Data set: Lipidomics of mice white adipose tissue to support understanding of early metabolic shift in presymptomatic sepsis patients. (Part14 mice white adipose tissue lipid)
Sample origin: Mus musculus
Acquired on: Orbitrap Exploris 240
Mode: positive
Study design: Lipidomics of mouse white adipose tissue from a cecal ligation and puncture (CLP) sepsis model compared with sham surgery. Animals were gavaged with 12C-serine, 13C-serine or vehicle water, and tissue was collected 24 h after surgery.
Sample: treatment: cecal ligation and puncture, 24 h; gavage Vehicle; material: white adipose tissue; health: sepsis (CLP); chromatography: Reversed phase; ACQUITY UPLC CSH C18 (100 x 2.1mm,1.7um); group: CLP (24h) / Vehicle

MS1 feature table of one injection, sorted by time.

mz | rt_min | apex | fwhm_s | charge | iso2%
1134.255 | 13.66 | 6.1e6 | 6 | - | -
551.504 | 13.66 | 4.9e6 | 3 | 1 | -
619.530 | 13.66 | 3.4e6 | 5 | - | -
1191.317 | 13.66 | 3.3e6 | 3 | - | -
379.284 | 13.66 | 2.8e6 | 3 | - | -
629.551 | 13.66 | 1.5e6 | 4 | - | -
313.274 | 13.66 | 1.2e6 | 6 | - | -
826.673 | 13.66 | 1.0e6 | 8 | - | -
659.490 | 13.66 | 7.9e5 | 3 | - | -
1320.055 | 13.67 | 3.6e6 | 3 | 1 | 40
596.526 | 13.67 | 3.4e6 | 5 | 1 | -
1290.047 | 13.67 | 1.8e6 | 3 | 1 | -
684.240 | 13.67 | 1.5e6 | 3 | 1 | -
682.635 | 13.67 | 8.4e5 | 3 | - | -
637.596 | 13.67 | 7.5e5 | 5 | - | -
1384.087 | 13.68 | 6.6e6 | 4 | 1 | 45
411.347 | 13.68 | 2.9e6 | 4 | - | -
707.589 | 13.68 | 2.0e6 | 3 | - | -
1133.274 | 13.68 | 1.9e6 | 3 | - | -
475.378 | 13.68 | 1.7e6 | 3 | 1 | -
1354.076 | 13.68 | 1.5e6 | 5 | 1 | -
1132.274 | 13.68 | 1.2e6 | 4 | - | -
782.608 | 13.68 | 1.0e6 | 5 | - | -
632.563 | 13.68 | 9.2e5 | 7 | - | -
584.525 | 13.69 | 6.4e6 | 5 | 1 | -
1448.118 | 13.69 | 4.7e6 | 4 | 1 | 48
757.618 | 13.69 | 3.8e6 | 5 | - | -
800.668 | 13.69 | 3.4e6 | 5 | 1 | -
341.305 | 13.69 | 3.1e6 | 5 | 1 | -
771.625 | 13.69 | 2.8e6 | 5 | - | -
742.283 | 13.69 | 2.3e6 | 3 | - | -
567.499 | 13.69 | 2.2e6 | 3 | 1 | -
743.282 | 13.69 | 2.2e6 | 3 | 1 | -
519.477 | 13.69 | 2.0e6 | 3 | - | -
1386.194 | 13.69 | 2.0e6 | 5 | 1 | -
640.551 | 13.69 | 1.5e6 | 10 | - | -
613.558 | 13.70 | 1.6e6 | 5 | - | -
846.623 | 13.70 | 1.5e6 | 5 | 1 | -
589.481 | 13.70 | 1.5e6 | 5 | - | -
640.586 | 13.70 | 1.4e6 | 8 | - | -
1443.258 | 13.70 | 1.1e6 | 5 | 1 | 102
507.477 | 13.70 | 9.6e5 | 3 | - | -
840.650 | 13.70 | 9.0e5 | 5 | - | -
823.659 | 13.70 | 7.8e5 | 3 | - | -
864.645 | 13.70 | 7.0e5 | 5 | - | -
672.557 | 13.71 | 5.6e6 | 6 | 1 | -
1436.118 | 13.71 | 1.6e6 | 3 | 1 | -
612.592 | 13.71 | 1.4e6 | 9 | 1 | -
892.679 | 13.72 | 2.3e6 | 5 | 1 | -
804.707 | 13.72 | 1.9e6 | 10 | 1 | -
572.525 | 13.72 | 1.9e6 | 7 | 1 | -
628.588 | 13.72 | 1.1e6 | 3 | - | -
577.480 | 13.72 | 8.7e5 | 5 | - | -
555.498 | 13.72 | 8.2e5 | 7 | - | -
721.539 | 13.73 | 5.4e6 | 3 | 1 | -
744.614 | 13.73 | 5.0e6 | 4 | 1 | -
725.560 | 13.73 | 4.4e6 | 3 | - | -
707.620 | 13.73 | 4.1e6 | 3 | - | -
1352.206 | 13.73 | 3.0e6 | 3 | 1 | -
817.685 | 13.73 | 2.9e6 | 5 | 1 | 29
620.526 | 13.73 | 2.2e6 | 4 | 1 | -
753.600 | 13.73 | 1.8e6 | 9 | - | -
667.528 | 13.73 | 1.5e6 | 4 | 1 | -
737.510 | 13.73 | 1.4e6 | 3 | 1 | -
676.588 | 13.73 | 1.2e6 | 5 | - | -
781.710 | 13.73 | 1.0e6 | 3 | - | -
704.619 | 13.73 | 1.0e6 | 14 | 1 | -
950.320 | 13.73 | 1.0e6 | 3 | 1 | -
477.394 | 13.73 | 8.3e5 | 17 | - | -
363.253 | 13.73 | 8.3e5 | 3 | - | -
565.566 | 13.73 | 7.6e5 | 27 | - | -
866.663 | 13.74 | 6.4e6 | 5 | 1 | -
1297.144 | 13.74 | 2.8e6 | 3 | 1 | 87
729.600 | 13.74 | 2.7e6 | 3 | - | -
1296.143 | 13.74 | 2.2e6 | 3 | - | -
539.503 | 13.74 | 1.2e6 | 6 | - | -
848.618 | 13.74 | 1.2e6 | 4 | 1 | -
695.522 | 13.74 | 1.2e6 | 5 | - | -
653.512 | 13.74 | 1.0e6 | 10 | 1 | -
690.603 | 13.74 | 7.6e5 | 10 | - | -
980.333 | 13.76 | 3.6e6 | 3 | 1 | 80
688.611 | 13.76 | 2.0e6 | 3 | - | -
379.284 | 13.76 | 1.7e6 | 3 | - | -
889.234 | 13.76 | 1.5e6 | 3 | 1 | 65
831.693 | 13.76 | 8.6e5 | 4 | - | -
859.725 | 13.76 | 8.3e5 | 3 | 1 | -
712.587 | 13.77 | 6.2e6 | 3 | 1 | 17
726.603 | 13.77 | 5.5e6 | 3 | 1 | -
740.620 | 13.77 | 2.5e6 | 3 | - | -
1192.314 | 13.77 | 2.3e6 | 4 | - | -
1190.313 | 13.77 | 2.1e6 | 3 | - | -
754.601 | 13.77 | 1.6e6 | 13 | - | -
644.562 | 13.77 | 1.5e6 | 4 | 1 | -
556.530 | 13.77 | 1.4e6 | 9 | - | -
639.575 | 13.77 | 1.3e6 | 5 | - | -
954.301 | 13.77 | 9.5e5 | 4 | - | -
1373.090 | 13.78 | 9.9e5 | 5 | - | -
683.523 | 13.79 | 1.3e6 | 3 | - | -
751.589 | 13.79 | 1.1e6 | 5 | 1 | -
503.444 | 13.79 | 9.8e5 | 5 | - | -
653.626 | 13.79 | 8.2e5 | 3 | - | -
1058.256 | 13.80 | 1.7e6 | 5 | 1 | 91
822.661 | 13.80 | 1.6e6 | 5 | 1 | -
848.718 | 13.80 | 8.0e5 | 3 | - | -
710.572 | 13.81 | 5.9e6 | 5 | 1 | -
634.541 | 13.81 | 5.0e6 | 5 | - | -
666.639 | 13.81 | 4.1e6 | 4 | 1 | -
868.678 | 13.81 | 3.5e6 | 9 | 1 | 17
620.598 | 13.81 | 1.5e6 | 4 | 1 | -
832.663 | 13.81 | 1.2e6 | 5 | 1 | -
431.315 | 13.81 | 1.1e6 | 3 | - | -
727.583 | 13.81 | 9.7e5 | 3 | - | -
747.555 | 13.81 | 8.7e5 | 3 | - | -
1116.319 | 13.81 | 7.9e5 | 4 | 1 | -
643.470 | 13.82 | 5.5e6 | 5 | 1 | -
810.682 | 13.82 | 5.4e6 | 4 | 1 | -
203.179 | 13.82 | 5.0e6 | 4 | 1 | -
742.599 | 13.82 | 3.8e6 | 5 | 1 | -
605.514 | 13.82 | 3.6e6 | 4 | 1 | -
598.541 | 13.82 | 3.0e6 | 9 | 1 | -
1424.118 | 13.82 | 2.9e6 | 3 | 1 | 44
628.550 | 13.82 | 2.5e6 | 5 | 1 | -
1328.062 | 13.82 | 2.0e6 | 3 | 1 | 42
594.582 | 13.82 | 1.7e6 | 4 | 1 | -
719.535 | 13.82 | 1.2e6 | 3 | - | -
463.378 | 13.82 | 1.0e6 | 3 | - | -
576.572 | 13.82 | 8.0e5 | 4 | - | -
240.269 | 13.83 | 5.1e6 | 4 | 1 | -
519.477 | 13.83 | 3.8e6 | 4 | 1 | -
1398.102 | 13.83 | 3.6e6 | 3 | 1 | 42
790.692 | 13.83 | 3.4e6 | 10 | 1 | -
905.680 | 13.83 | 2.8e6 | 4 | 1 | 24
1087.162 | 13.83 | 2.2e6 | 3 | 1 | 62
1086.160 | 13.83 | 1.7e6 | 3 | - | -
1302.044 | 13.83 | 1.3e6 | 3 | 1 | 38
1231.999 | 13.83 | 1.2e6 | 3 | - | -
1265.206 | 13.83 | 1.1e6 | 5 | 1 | -
1279.221 | 13.83 | 9.2e5 | 5 | 1 | -
205.195 | 13.83 | 8.8e5 | 3 | - | -
757.574 | 13.83 | 8.8e5 | 5 | - | -
437.363 | 13.83 | 8.3e5 | 9 | - | -
536.504 | 13.83 | 7.7e5 | 3 | - | -
872.636 | 13.83 | 7.3e5 | 3 | - | -
927.662 | 13.83 | 7.0e5 | 3 | - | -
1232.272 | 13.84 | 5.6e6 | 5 | 1 | -
1074.288 | 13.84 | 5.5e6 | 3 | 1 | 103
792.708 | 13.84 | 3.7e6 | 5 | 1 | 14
784.668 | 13.84 | 2.9e6 | 3 | 1 | -
741.600 | 13.84 | 2.7e6 | 4 | - | -
672.591 | 13.84 | 2.6e6 | 5 | 1 | -
789.683 | 13.84 | 2.5e6 | 5 | - | -
800.614 | 13.84 | 1.9e6 | 4 | 1 | -
1132.349 | 13.84 | 1.5e6 | 4 | - | -
1372.085 | 13.84 | 1.1e6 | 8 | - | -
606.582 | 13.84 | 9.7e5 | 3 | - | -
1144.223 | 13.84 | 9.0e5 | 3 | - | -
624.592 | 13.85 | 1.6e6 | 3 | 1 | -
774.600 | 13.85 | 1.1e6 | 6 | - | -
806.648 | 13.85 | 1.1e6 | 4 | 1 | -
581.514 | 13.85 | 7.2e5 | 9 | - | -
638.608 | 13.87 | 1.8e6 | 6 | 1 | -
812.678 | 13.87 | 1.8e6 | 13 | - | -
582.545 | 13.87 | 1.7e6 | 5 | 1 | -
1445.382 | 13.87 | 9.9e5 | 3 | 1 | 104
777.543 | 13.87 | 8.3e5 | 7 | 1 | -
664.624 | 13.88 | 2.3e6 | 6 | - | -
768.614 | 13.88 | 1.9e6 | 4 | 1 | -
1082.255 | 13.88 | 1.9e6 | 3 | 1 | 89
761.568 | 13.88 | 1.8e6 | 5 | 1 | -
764.676 | 13.88 | 1.6e6 | 15 | - | -
565.519 | 13.88 | 1.6e6 | 3 | 1 | -
1360.086 | 13.88 | 1.1e6 | 3 | 1 | -
850.632 | 13.88 | 8.8e5 | 5 | 1 | -
766.692 | 13.88 | 7.4e5 | 4 | 1 | -
715.584 | 13.88 | 7.1e5 | 5 | - | -
646.614 | 13.89 | 4.4e6 | 4 | 1 | 10
710.626 | 13.89 | 2.7e6 | 4 | 1 | -
1348.085 | 13.89 | 1.5e6 | 3 | 1 | -
698.255 | 13.89 | 1.4e6 | 5 | - | -
683.523 | 13.89 | 1.1e6 | 3 | - | -
719.702 | 13.89 | 1.1e6 | 3 | - | -
699.256 | 13.89 | 1.0e6 | 5 | - | -
700.254 | 13.89 | 7.9e5 | 3 | - | -
749.570 | 13.90 | 6.8e6 | 3 | 1 | 18
800.678 | 13.90 | 5.9e6 | 4 | - | -
765.542 | 13.90 | 3.1e6 | 3 | 1 | -
827.699 | 13.90 | 2.0e6 | 8 | 1 | -
824.617 | 13.90 | 1.5e6 | 4 | 1 | -
628.603 | 13.90 | 1.3e6 | 3 | - | -
668.593 | 13.90 | 1.0e6 | 3 | 1 | -
658.613 | 13.91 | 3.2e6 | 4 | 1 | -
698.604 | 13.91 | 3.1e6 | 4 | 1 | -
848.676 | 13.91 | 1.9e6 | 3 | 1 | -
739.587 | 13.91 | 1.4e6 | 3 | - | -
1075.288 | 13.92 | 5.2e6 | 5 | 1 | 60
1130.350 | 13.92 | 3.6e6 | 4 | - | -
1132.347 | 13.92 | 3.5e6 | 4 | 1 | -
738.551 | 13.92 | 3.1e6 | 26 | - | -
596.597 | 13.92 | 8.2e5 | 4 | - | -
603.496 | 13.92 | 8.0e5 | 14 | - | -
523.508 | 13.92 | 7.6e5 | 4 | - | -
1261.372 | 13.93 | 3.3e6 | 5 | - | -
655.527 | 13.93 | 2.9e6 | 6 | 1 | -
1221.162 | 13.93 | 2.4e6 | 3 | 1 | -
706.635 | 13.93 | 2.4e6 | 10 | 1 | -
1185.305 | 13.93 | 9.4e5 | 3 | 1 | -
671.501 | 13.93 | 9.3e5 | 4 | - | -
1311.195 | 13.93 | 9.3e5 | 3 | 1 | -
826.631 | 13.93 | 7.3e5 | 8 | - | -
285.010 | 13.93 | 7.0e5 | 4 | - | -
1136.253 | 13.94 | 4.9e6 | 5 | 1 | 33
1190.315 | 13.94 | 4.0e6 | 5 | 1 | 103
1134.254 | 13.94 | 3.8e6 | 5 | 1 | -
1243.273 | 13.94 | 3.8e6 | 3 | 1 | 38
1241.274 | 13.94 | 2.4e6 | 4 | 1 | -
691.527 | 13.94 | 2.2e6 | 7 | 1 | -
1116.243 | 13.94 | 1.8e6 | 3 | 1 | 108
1172.306 | 13.94 | 1.7e6 | 3 | 1 | 89
784.643 | 13.94 | 1.7e6 | 5 | 1 | -
708.511 | 13.94 | 1.7e6 | 12 | - | -
584.525 | 13.94 | 1.7e6 | 5 | - | -
1247.356 | 13.94 | 1.4e6 | 3 | - | -
707.501 | 13.94 | 1.2e6 | 7 | - | -
299.062 | 13.94 | 1.2e6 | 5 | - | -
589.480 | 13.94 | 1.2e6 | 3 | - | -
355.070 | 13.94 | 1.1e6 | 5 | - | -
804.649 | 13.94 | 9.5e5 | 5 | - | -
505.462 | 13.94 | 8.8e5 | 4 | - | -
851.696 | 13.94 | 8.5e5 | 3 | - | -
805.651 | 13.94 | 8.4e5 | 3 | - | -
823.668 | 13.94 | 8.1e5 | 5 | - | -
327.253 | 13.94 | 8.0e5 | 6 | - | -
268.979 | 13.94 | 7.1e5 | 4 | - | -
1382.290 | 13.95 | 1.4e6 | 11 | - | -
764.638 | 13.95 | 1.1e6 | 5 | 1 | -
395.352 | 13.95 | 8.3e5 | 10 | - | -
742.636 | 13.95 | 7.3e5 | 3 | - | -
681.486 | 13.96 | 6.8e6 | 5 | 1 | 14
702.603 | 13.96 | 2.5e6 | 5 | 1 | -
907.696 | 13.96 | 2.0e6 | 4 | 1 | -
775.586 | 13.96 | 1.7e6 | 4 | 1 | -
714.604 | 13.96 | 1.7e6 | 5 | 1 | -
880.680 | 13.96 | 1.5e6 | 7 | 1 | -
716.618 | 13.96 | 1.2e6 | 5 | - | -
425.363 | 13.96 | 7.6e5 | 9 | - | -
1286.272 | 13.96 | 7.1e5 | 6 | - | -
723.633 | 13.97 | 6.7e6 | 4 | 1 | -
1096.399 | 13.97 | 6.7e6 | 4 | 1 | 99
1294.238 | 13.97 | 4.2e6 | 3 | - | -
564.644 | 13.97 | 3.9e6 | 4 | 1 | -
1236.176 | 13.97 | 2.9e6 | 4 | 1 | -
1292.241 | 13.97 | 2.7e6 | 4 | 1 | -
607.530 | 13.97 | 2.7e6 | 3 | 1 | -
1068.365 | 13.97 | 2.6e6 | 3 | 1 | 96
1292.062 | 13.97 | 2.3e6 | 3 | 1 | 32
826.692 | 13.97 | 2.3e6 | 4 | - | -
1385.288 | 13.97 | 2.0e6 | 7 | 1 | -
654.567 | 13.97 | 1.9e6 | 9 | 1 | -
365.269 | 13.97 | 1.9e6 | 4 | - | -
240.269 | 13.97 | 1.7e6 | 5 | - | -
1082.369 | 13.97 | 1.7e6 | 3 | 1 | 69
818.225 | 13.97 | 1.4e6 | 3 | 2 | -
670.577 | 13.97 | 1.2e6 | 3 | - | -
1081.362 | 13.97 | 1.1e6 | 3 | - | -
828.649 | 13.97 | 1.0e6 | 3 | - | -
929.679 | 13.97 | 7.8e5 | 3 | - | -
820.224 | 13.97 | 7.2e5 | 3 | - | -
1056.277 | 13.98 | 5.8e6 | 3 | 1 | 96
646.577 | 13.98 | 5.8e6 | 4 | 1 | -
1114.339 | 13.98 | 2.7e6 | 3 | 1 | 43
830.663 | 13.98 | 2.5e6 | 5 | - | -
854.665 | 13.98 | 2.4e6 | 5 | 1 | -
857.713 | 13.98 | 1.9e6 | 5 | 1 | 35
798.660 | 13.98 | 1.8e6 | 5 | 1 | -
389.305 | 13.98 | 1.8e6 | 3 | - | -
1236.036 | 13.98 | 1.7e6 | 3 | 1 | -
381.300 | 13.98 | 1.4e6 | 4 | - | -
570.546 | 13.98 | 1.2e6 | 4 | 1 | -
1445.261 | 13.98 | 1.1e6 | 7 | 1 | -
856.678 | 13.98 | 1.1e6 | 5 | - | -
1442.256 | 13.98 | 9.1e5 | 14 | 1 | -
387.347 | 13.98 | 8.6e5 | 3 | - | -
1149.323 | 13.98 | 7.0e5 | 3 | - | -
610.541 | 14.00 | 5.8e6 | 6 | 1 | -
1112.340 | 14.00 | 2.1e6 | 3 | 1 | -
634.541 | 14.00 | 1.4e6 | 6 | 1 | -
615.495 | 14.00 | 1.2e6 | 4 | - | -
860.327 | 14.01 | 3.7e6 | 3 | 1 | 54
1343.083 | 14.01 | 1.3e6 | 3 | 1 | -
904.740 | 14.01 | 1.0e6 | 3 | - | -
1322.323 | 14.01 | 8.7e5 | 5 | 1 | -
831.697 | 14.02 | 5.4e6 | 5 | 1 | 19
1450.131 | 14.02 | 4.6e6 | 3 | 1 | -
848.675 | 14.02 | 3.5e6 | 3 | 1 | -
1448.116 | 14.02 | 2.3e6 | 3 | 1 | -
814.689 | 14.02 | 2.0e6 | 6 | - | -
1140.733 | 14.02 | 1.8e6 | 3 | - | -
1130.349 | 14.03 | 5.1e6 | 4 | 1 | 94
710.666 | 14.03 | 1.0e6 | 4 | 1 | -
475.378 | 14.03 | 9.0e5 | 3 | - | -
1067.644 | 14.03 | 8.7e5 | 3 | 1 | -
1218.252 | 14.03 | 8.5e5 | 3 | 1 | -
1117.336 | 14.03 | 8.3e5 | 5 | 1 | -
593.598 | 14.04 | 3.5e6 | 5 | 1 | -
763.662 | 14.04 | 3.2e6 | 12 | - | -
594.524 | 14.04 | 2.5e6 | 3 | 1 | -
666.687 | 14.04 | 2.0e6 | 3 | 1 | -
642.567 | 14.04 | 1.6e6 | 8 | 1 | -
1208.298 | 14.04 | 1.2e6 | 5 | - | -
1204.237 | 14.04 | 1.1e6 | 6 | 1 | 76
596.597 | 14.04 | 8.4e5 | 4 | - | -
709.606 | 14.04 | 7.3e5 | 3 | - | -
1102.318 | 14.04 | 7.0e5 | 4 | 1 | 80
711.554 | 14.05 | 6.9e6 | 4 | 1 | 10
681.543 | 14.05 | 2.3e6 | 3 | 1 | -
727.526 | 14.05 | 2.0e6 | 5 | 1 | -
657.485 | 14.06 | 6.9e6 | 3 | 1 | -
680.481 | 14.06 | 6.3e6 | 35 | - | -
692.619 | 14.06 | 4.7e6 | 8 | 1 | -
753.601 | 14.06 | 3.4e6 | 3 | 1 | -
678.603 | 14.06 | 3.1e6 | 5 | 1 | -
829.633 | 14.06 | 1.6e6 | 3 | - | -
824.675 | 14.07 | 5.8e6 | 4 | 1 | -
664.587 | 14.07 | 3.4e6 | 4 | - | -
1356.092 | 14.07 | 3.2e6 | 3 | 1 | -
240.269 | 14.07 | 2.7e6 | 3 | - | -
667.639 | 14.07 | 2.7e6 | 7 | - | -
619.529 | 14.07 | 2.1e6 | 5 | 1 | -
880.739 | 14.07 | 9.2e5 | 3 | - | -
463.451 | 14.08 | 4.8e6 | 5 | 1 | -
648.592 | 14.08 | 4.1e6 | 3 | 1 | -
631.568 | 14.08 | 3.1e6 | 4 | 1 | -
203.179 | 14.08 | 3.0e6 | 5 | - | -
782.633 | 14.08 | 2.9e6 | 4 | 1 | -
480.478 | 14.08 | 1.8e6 | 4 | - | -
799.542 | 14.08 | 1.4e6 | 5 | - | -
613.558 | 14.08 | 1.3e6 | 12 | - | -
1468.120 | 14.09 | 3.0e6 | 4 | 1 | 48
586.540 | 14.09 | 1.5e6 | 8 | 1 | -
634.612 | 14.09 | 1.4e6 | 4 | - | -
805.556 | 14.09 | 1.2e6 | 5 | - | -
300.144 | 14.09 | 1.0e6 | 8 | - | -
203.086 | 14.10 | 4.0e6 | 4 | - | -
1447.190 | 14.10 | 3.6e6 | 3 | 1 | -
1395.064 | 14.10 | 1.8e6 | 4 | - | -
715.585 | 14.10 | 1.6e6 | 5 | - | -
813.683 | 14.10 | 1.5e6 | 9 | - | -
227.450 | 14.10 | 1.4e6 | 4 | - | -
257.211 | 14.10 | 1.2e6 | 4 | - | -
221.190 | 14.10 | 1.1e6 | 3 | - | -
810.660 | 14.10 | 9.5e5 | 7 | - | -
238.099 | 14.10 | 8.7e5 | 15 | - | -
802.693 | 14.12 | 6.4e6 | 5 | 1 | -
1401.185 | 14.12 | 5.7e6 | 3 | 1 | 55
1172.305 | 14.12 | 4.8e6 | 4 | 1 | 109
817.713 | 14.12 | 4.6e6 | 4 | - | -
1379.205 | 14.12 | 3.9e6 | 3 | 1 | 50
1134.256 | 14.12 | 3.2e6 | 5 | 1 | 101
1208.293 | 14.12 | 2.9e6 | 3 | 1 | -
1328.227 | 14.13 | 4.6e6 | 7 | 1 | 48
1326.228 | 14.13 | 3.2e6 | 9 | 1 | -
1207.294 | 14.13 | 2.0e6 | 5 | - | -
608.599 | 14.13 | 1.2e6 | 3 | - | -
517.460 | 14.13 | 1.1e6 | 8 | - | -
620.598 | 14.14 | 6.1e6 | 3 | 1 | -
958.727 | 14.14 | 5.5e6 | 5 | 1 | 21
918.693 | 14.14 | 2.2e6 | 4 | 1 | -
1383.291 | 14.14 | 1.6e6 | 9 | 1 | 97
718.634 | 14.14 | 1.6e6 | 3 | 1 | -
678.640 | 14.14 | 1.2e6 | 4 | - | -
723.697 | 14.14 | 1.2e6 | 2 | - | -
568.566 | 14.14 | 8.8e5 | 3 | - | -
706.635 | 14.15 | 3.5e6 | 4 | 1 | -
660.591 | 14.15 | 2.0e6 | 4 | 1 | -
667.528 | 14.15 | 1.8e6 | 3 | 1 | -
1414.130 | 14.15 | 1.8e6 | 2 | 1 | -
688.622 | 14.15 | 1.4e6 | 3 | - | -
725.647 | 14.15 | 1.2e6 | 3 | - | -
704.617 | 14.15 | 1.2e6 | 3 | - | -
1205.238 | 14.15 | 9.9e5 | 3 | - | -
712.557 | 14.15 | 8.5e5 | 5 | - | -
780.707 | 14.15 | 7.2e5 | 3 | - | -
1323.321 | 14.16 | 1.2e6 | 3 | 1 | 96
713.513 | 14.16 | 1.2e6 | 3 | - | -
1281.365 | 14.16 | 1.2e6 | 5 | - | -
727.527 | 14.16 | 7.8e5 | 3 | - | -
1283.363 | 14.16 | 7.0e5 | 7 | 1 | -
880.739 | 14.17 | 4.9e6 | 3 | 1 | 23
753.600 | 14.17 | 4.2e6 | 3 | 1 | -
697.539 | 14.17 | 3.4e6 | 4 | 1 | -
829.633 | 14.17 | 2.7e6 | 3 | 1 | -
769.575 | 14.17 | 1.5e6 | 3 | 1 | -
842.721 | 14.17 | 1.3e6 | 10 | 1 | -
1224.303 | 14.17 | 1.1e6 | 10 | 1 | -
866.723 | 14.17 | 1.1e6 | 3 | - | -
852.705 | 14.17 | 1.0e6 | 3 | - | -
679.527 | 14.17 | 9.4e5 | 4 | 1 | -
890.303 | 14.17 | 8.6e5 | 3 | - | -
728.618 | 14.17 | 8.6e5 | 3 | - | -
966.226 | 14.18 | 7.0e6 | 3 | 1 | 84
